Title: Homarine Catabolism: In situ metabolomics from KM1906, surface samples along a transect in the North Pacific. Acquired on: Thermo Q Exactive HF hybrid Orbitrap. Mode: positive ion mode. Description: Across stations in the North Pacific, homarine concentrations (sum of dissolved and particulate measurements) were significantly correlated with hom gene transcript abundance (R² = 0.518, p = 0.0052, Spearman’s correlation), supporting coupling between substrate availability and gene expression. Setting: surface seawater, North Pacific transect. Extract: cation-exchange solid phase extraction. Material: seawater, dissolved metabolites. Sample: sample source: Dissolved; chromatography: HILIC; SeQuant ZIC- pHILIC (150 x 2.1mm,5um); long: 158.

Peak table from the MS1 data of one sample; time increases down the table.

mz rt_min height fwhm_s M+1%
93.041 1.08 5.2e4 332 -
371.327 1.08 1.5e4 34 -
227.340 1.09 1.9e4 10 -
104.107 1.09 1.6e4 60 -
85.051 1.11 1.8e4 9 -
334.945 1.11 1.7e4 61 -
316.285 1.11 1.5e4 13 -
209.154 1.17 1.9e4 9 -
197.154 1.17 1.7e4 6 -
318.301 1.17 1.6e4 40 -
447.347 1.17 1.5e4 22 -
355.935 1.19 1.8e4 9 -
275.277 1.20 1.6e4 26 -
105.070 1.20 1.5e4 19 -
193.095 1.22 1.6e4 47 -
383.114 1.22 1.6e4 19 -
318.028 1.23 3.5e4 102 -
244.264 1.23 2.8e4 54 -
313.176 1.23 2.5e4 30 -
340.349 1.23 1.7e4 19 -
354.051 1.25 2.7e4 46 -
150.128 1.25 1.8e4 15 -
226.211 1.25 1.7e4 19 -
537.167 1.25 1.6e4 7 -
164.067 1.25 1.6e4 39 -
147.959 1.25 1.5e4 19 -
235.081 1.26 2.7e4 56 -
218.212 1.26 2.0e4 70 -
89.060 1.26 1.7e4 57 -
246.243 1.26 1.6e4 43 -
113.071 1.28 1.7e4 37 -
213.093 1.28 1.5e4 20 -
228.123 1.30 1.7e4 7 -
497.970 1.31 1.5e4 19 -
399.395 1.33 1.5e4 21 -
158.097 1.34 2.0e4 21 -
251.985 1.34 1.7e4 16 -
420.332 1.34 1.5e4 31 -
185.154 1.34 1.5e4 12 -
256.264 1.37 3.4e4 52 -
78.956 1.37 1.8e4 25 -
100.040 1.37 1.6e4 48 -
191.111 1.39 2.0e4 41 -
141.983 1.39 1.6e4 40 -
209.154 1.39 1.4e4 8 -
464.374 1.40 2.1e4 33 -
151.097 1.40 2.0e4 32 -
554.177 1.42 6.6e4 6 42
628.195 1.42 5.2e4 6 65
702.214 1.42 3.5e4 7 -
84.058 1.42 3.2e4 67 -
776.233 1.42 3.1e4 6 -
703.215 1.42 2.7e4 5 -
704.213 1.42 2.3e4 4 -
360.181 1.42 2.3e4 42 -
385.948 1.42 2.0e4 7 -
112.051 1.42 1.9e4 16 -
437.346 1.42 1.6e4 44 -
338.056 1.44 2.2e4 15 -
367.998 1.44 1.8e4 6 -
480.158 1.45 5.1e4 7 43
389.112 1.45 5.0e4 7 27
391.073 1.45 4.7e4 6 -
560.471 1.45 3.0e4 4 -
297.083 1.45 2.8e4 8 -
463.131 1.45 2.6e4 7 -
532.440 1.47 2.8e4 5 -
371.101 1.47 2.6e4 7 -
406.138 1.47 2.3e4 5 -
399.109 1.47 2.0e4 62 -
208.170 1.47 2.0e4 74 -
223.064 1.48 3.8e4 8 -
425.267 1.48 1.9e4 16 -
208.181 1.48 1.9e4 50 -
256.166 1.50 2.5e4 44 -
312.041 1.50 2.1e4 39 -
273.097 1.50 1.5e4 5 -
354.994 1.51 1.7e4 16 -
488.301 1.53 4.0e4 7 -
327.008 1.53 3.4e4 10 -
329.005 1.53 2.8e4 14 -
281.139 1.53 2.6e4 7 -
473.265 1.54 5.2e4 9 28
119.086 1.54 5.0e4 23 -
277.129 1.54 2.8e4 9 -
294.155 1.54 2.1e4 9 -
113.079 1.54 1.8e4 8 -
307.097 1.54 1.7e4 7 -
372.066 1.54 1.7e4 9 -
177.055 1.56 6.0e4 23 -
294.228 1.56 3.7e4 14 -
205.144 1.56 2.7e4 8 -
135.081 1.56 2.2e4 16 -
223.097 1.58 6.6e4 27 -
328.223 1.58 6.0e4 8 -
293.196 1.58 4.8e4 10 -
280.176 1.58 3.9e4 13 -
186.185 1.58 3.5e4 15 -
304.248 1.58 2.5e4 17 -
268.155 1.58 2.2e4 13 -
